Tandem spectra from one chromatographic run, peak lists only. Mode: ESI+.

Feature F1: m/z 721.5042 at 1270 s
184.1109 50 | 269.2589 12 | 280.3181 100 | 281.3154 39 | 434.4272 13 | 436.2480 17 | 467.3199 11 | 523.2786 14 | 596.5801 22 | 597.5499 58 | 661.6730 13 | 663.5991 47 | 677.3941 17 | 703.9211 11

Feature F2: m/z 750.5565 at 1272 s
146.9818 13 | 184.0733 16 | 185.0772 4 | 495.2664 57 | 551.3288 100 | 607.3915 74 | 626.5202 5 | 663.4539 17

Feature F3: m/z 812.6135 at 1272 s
184.1014 100 | 185.0729 7 | 752.5948 12 | 812.6226 19

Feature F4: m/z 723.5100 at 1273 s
599.6419 12 | 625.6641 5 | 663.6095 37 | 664.5219 100

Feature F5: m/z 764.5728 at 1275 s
361.2948 12 | 378.2369 100 | 387.2791 45 | 404.2662 53 | 623.4639 6 | 746.5744 19

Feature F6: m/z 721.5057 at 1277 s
91.0891 6 | 100.1169 6 | 158.8110 6 | 184.0732 100 | 185.0775 27 | 186.0789 11 | 315.3362 6 | 354.8106 6 | 419.9807 7 | 431.4394 6 | 496.2350 8 | 608.3716 7 | 674.8240 7 | 706.5775 6

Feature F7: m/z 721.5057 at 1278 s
184.1107 100 | 185.1340 41 | 186.1119 25 | 463.4345 9 | 478.4245 16 | 479.7434 6 | 483.2837 5 | 575.8655 5 | 597.4706 30 | 598.4850 9 | 661.6985 18 | 663.5630 10

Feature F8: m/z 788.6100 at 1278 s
184.0733 100 | 185.0769 20 | 186.0777 6

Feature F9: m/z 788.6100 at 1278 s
184.0571 100 | 185.0647 20 | 186.1137 6

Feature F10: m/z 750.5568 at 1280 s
146.9819 18 | 184.0732 100 | 185.0768 21 | 186.0772 6 | 361.2747 8 | 390.2740 9 | 439.2099 5 | 495.2670 53 | 551.3293 81 | 607.3910 56 | 626.5165 5 | 663.4535 9

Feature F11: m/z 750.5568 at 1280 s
390.3859 16 | 607.3761 10 | 626.5807 12 | 663.4919 100

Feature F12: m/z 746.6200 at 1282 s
184.0134 100 | 185.0191 15 | 603.5588 4 | 604.6213 8 | 605.5439 47 | 728.6375 10

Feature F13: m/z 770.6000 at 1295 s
184.0115 100 | 504.3731 9 | 629.5073 7 | 709.6021 7 | 710.4891 76 | 711.4780 31

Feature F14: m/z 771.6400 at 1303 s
184.0421 100 | 185.0466 4 | 629.5741 7 | 630.5622 96 | 711.5580 10 | 712.6268 6 | 753.6451 12

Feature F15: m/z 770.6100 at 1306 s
184.0877 100 | 502.3649 10 | 629.6110 58 | 710.5945 11 | 711.5640 4

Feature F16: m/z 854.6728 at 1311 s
184.0514 7 | 490.4131 5 | 600.7887 5 | 671.4540 7 | 713.5530 9 | 753.6693 5 | 769.4078 14 | 794.6604 16 | 795.5527 37 | 796.6190 100 | 797.5683 10 | 811.5687 8 | 822.5518 13 | 836.5522 9

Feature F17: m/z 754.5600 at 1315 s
361.2524 15 | 362.2550 25 | 363.2571 17 | 392.2914 71 | 393.2964 100 | 394.2722 59 | 735.5729 4 | 736.5787 28

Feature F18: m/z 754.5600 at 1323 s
361.2432 13 | 362.2408 24 | 363.2621 16 | 390.2531 5 | 392.2784 68 | 393.2783 100 | 394.2717 53 | 613.5515 80 | 736.5660 28

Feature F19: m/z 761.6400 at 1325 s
184.0293 100 | 185.0243 34 | 186.0303 14 | 743.5975 20

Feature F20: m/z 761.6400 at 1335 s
184.0339 100 | 185.0347 31 | 186.0652 11 | 743.6339 18

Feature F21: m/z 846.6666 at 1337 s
787.6761 17 | 788.6536 100 | 846.6647 15

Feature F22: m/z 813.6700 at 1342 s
184.0595 100 | 185.0753 24 | 186.1384 6 | 794.7536 5 | 795.7846 23

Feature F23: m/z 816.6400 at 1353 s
184.0548 100 | 185.0692 25 | 186.0877 10 | 757.6548 12 | 760.6022 7 | 798.7539 7

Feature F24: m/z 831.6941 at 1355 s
184.0580 100 | 813.7260 8 | 831.7064 44

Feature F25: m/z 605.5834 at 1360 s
299.2251 81 | 346.3231 69 | 569.6000 5 | 570.5502 89 | 587.9481 12 | 588.5781 100

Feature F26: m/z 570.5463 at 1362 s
121.0335 3 | 123.0681 4 | 135.1570 5 | 137.0488 3 | 149.0721 4 | 225.1672 33 | 254.2473 20 | 271.2522 5 | 272.2581 68 | 283.2019 3 | 299.2122 31 | 328.3246 12 | 496.6017 6 | 570.5425 100

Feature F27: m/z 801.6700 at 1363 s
184.0136 100 | 185.0224 24 | 186.0321 6 | 782.6504 8 | 783.6616 18

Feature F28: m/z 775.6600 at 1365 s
184.0740 100 | 185.0868 30 | 186.0985 10 | 650.6989 5 | 651.6705 7 | 756.7933 5 | 757.8282 18

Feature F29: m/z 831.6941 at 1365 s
184.0423 100 | 385.2380 6 | 386.2527 7 | 446.3213 31 | 447.3464 32 | 772.6079 8 | 813.6559 53 | 831.6977 15

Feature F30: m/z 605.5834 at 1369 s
264.3131 8 | 265.3144 4 | 299.1963 70 | 346.2955 62 | 570.5300 78 | 587.5355 23 | 588.5330 100

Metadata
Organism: Homo sapiens
Instrument: LTQ Velos ETD
Sample: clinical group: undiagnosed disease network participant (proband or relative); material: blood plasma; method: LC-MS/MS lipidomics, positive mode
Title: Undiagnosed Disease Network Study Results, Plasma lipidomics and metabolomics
